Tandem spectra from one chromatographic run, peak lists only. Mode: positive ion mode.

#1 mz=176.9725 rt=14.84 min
peak	m/z	I [%]
1	84.962	13
2	91.954	6
3	114.969	12
4	117.938	8
5	125.964	7
6	127.980	9
7	128.948	12
8	130.969	7
9	131.001	6
10	132.006	7
11	135.911	6
12	135.943	12
13	136.925	6
14	141.950	6
15	143.014	5
16	144.001	8
17	146.958	11
18	153.013	11
19	153.943	7
20	153.972	12
21	154.929	8
22	158.962	20
23	159.971	5
24	162.004	6
25	162.985	11
26	163.968	6
27	172.955	7
28	176.975	100

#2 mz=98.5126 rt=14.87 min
peak	m/z	I [%]
1	85.992	2
2	86.007	6
3	86.918	2
4	87.004	100
5	87.047	3
6	90.947	2
7	95.014	5
8	96.009	87
9	97.010	6

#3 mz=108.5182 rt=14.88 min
peak	m/z	I [%]
1	77.997	7
2	86.006	10
3	87.005	100
4	90.935	2
5	90.950	2
6	95.012	5
7	96.010	65
8	98.014	6
9	99.005	2
10	99.948	3
11	105.015	5

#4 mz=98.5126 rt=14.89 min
peak	m/z	I [%]
1	86.008	7
2	87.005	100
3	89.012	3
4	89.951	2
5	90.948	11
6	95.013	11
7	96.010	95
8	97.008	8

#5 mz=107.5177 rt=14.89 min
peak	m/z	I [%]
1	77.003	37
2	86.006	82
3	87.005	47
4	95.013	75
5	96.012	100
6	99.085	20

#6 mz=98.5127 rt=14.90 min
peak	m/z	I [%]
1	86.008	7
2	87.005	93
3	88.952	2
4	90.948	5
5	95.014	4
6	96.010	100

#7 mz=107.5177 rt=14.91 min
peak	m/z	I [%]
1	78.996	8
2	86.006	50
3	87.006	41
4	93.022	20
5	94.017	16
6	95.012	100
7	96.009	43
8	97.007	21
9	99.017	23
10	103.952	13
11	104.017	14

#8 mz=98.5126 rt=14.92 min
peak	m/z	I [%]
1	77.999	4
2	86.007	4
3	87.005	75
4	90.947	5
5	95.012	8
6	96.010	100
7	97.011	2

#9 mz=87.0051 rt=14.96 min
peak	m/z	I [%]
1	74.937	2
2	76.924	2
3	84.958	10
4	87.006	100

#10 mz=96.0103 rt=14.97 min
peak	m/z	I [%]
1	77.998	4
2	82.997	5
3	86.007	10
4	87.005	95
5	90.948	9
6	96.009	100

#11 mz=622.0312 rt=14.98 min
peak	m/z	I [%]
1	159.972	3
2	182.969	3
3	210.919	3
4	219.993	6
5	226.929	4
6	227.926	3
7	239.920	3
8	243.933	4
9	245.942	4
10	247.944	6
11	248.975	4
12	265.835	5
13	266.930	3
14	285.820	3
15	287.945	3
16	302.718	3
17	307.946	4
18	311.951	3
19	311.974	3
20	312.829	3
21	326.826	3
22	331.956	7
23	340.287	4
24	349.963	4
25	352.817	3
26	379.803	3
27	391.979	3
28	397.006	5
29	397.793	3
30	413.981	4
31	474.166	4
32	479.704	5
33	549.525	4
34	560.162	5
35	576.647	4
36	622.030	100

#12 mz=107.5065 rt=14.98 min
peak	m/z	I [%]
1	77.999	8
2	86.007	7
3	87.005	100
4	87.069	2
5	88.958	3
6	90.948	7
7	95.011	6
8	96.010	52
9	96.041	2
10	96.077	2
11	99.948	18

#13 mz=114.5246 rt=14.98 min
peak	m/z	I [%]
1	89.941	4
2	90.948	100
3	99.008	11
4	100.944	21
5	108.958	12
6	112.971	11

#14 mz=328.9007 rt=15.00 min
peak	m/z	I [%]
1	84.959	7
2	117.950	9
3	135.923	7
4	136.953	7
5	143.857	4
6	150.941	8
7	162.875	7
8	179.880	11
9	187.875	5
10	190.884	9
11	197.897	9
12	198.898	15
13	201.858	6
14	206.889	4
15	208.885	24
16	214.876	4
17	218.864	4
18	218.918	4
19	220.879	5
20	224.898	4
21	226.897	15
22	227.904	9
23	228.836	5
24	229.942	8
25	232.851	4
26	236.882	9
27	238.896	7
28	246.860	17
29	252.893	5
30	262.877	4
31	264.875	44
32	280.887	46
33	282.884	100
34	283.883	8
35	287.004	5
36	301.898	5

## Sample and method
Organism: Mus musculus
Instrument: maXis
Material: serum
Treatment: poly I:C, Streptococcus
Title: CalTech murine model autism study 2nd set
